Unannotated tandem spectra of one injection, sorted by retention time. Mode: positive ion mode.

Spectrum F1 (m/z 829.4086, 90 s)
153.8342(34)
332.1612(36)
431.2271(202)
446.7058(44)
473.2340(40)
499.2610(52)
530.2922(236)
572.3060(238)
667.3510(130)
692.3461(84)
701.4486(39)
709.3619(213)
793.3849(58)
829.4067(999)

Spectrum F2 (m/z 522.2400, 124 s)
86.0964(155)
147.0763(106)
164.1071(382)
182.0635(113)
194.1176(260)
212.1281(213)
230.1387(660)
247.1107(248)
261.1598(324)
291.1698(147)
309.1792(127)
438.2052(999)
468.2162(328)
486.2263(682)

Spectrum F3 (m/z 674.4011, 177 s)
86.0967(197)
110.0711(185)
221.1286(180)
229.1548(999)
249.1236(82)
251.1394(333)
269.1494(325)
279.1342(240)
297.1444(89)
299.1716(64)
342.2392(70)
362.2071(64)
392.2173(249)
608.2333(49)

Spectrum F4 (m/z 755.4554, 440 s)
124.9369(39)
156.9638(235)
196.9958(48)
275.0517(47)
325.2103(182)
352.3724(43)
446.1801(42)
453.2370(96)
475.2191(262)
733.3746(55)
755.4605(999)

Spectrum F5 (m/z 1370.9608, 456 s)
383.1410(224)
384.1458(76)
439.2040(482)
440.2057(266)
495.2650(999)
496.2690(672)
551.3278(439)
552.3310(311)
607.3917(452)
608.3943(396)
663.4542(629)
664.4581(622)

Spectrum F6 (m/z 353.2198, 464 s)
83.0605(43)
124.0870(141)
148.0869(175)
230.1401(999)

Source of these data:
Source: Zea mays, Bacillus subtilis
Acquired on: Q-Exactive
Preparation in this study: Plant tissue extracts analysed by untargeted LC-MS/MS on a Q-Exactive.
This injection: material: seed; time: time point T1
Project: Corn Time Laps II
Accession: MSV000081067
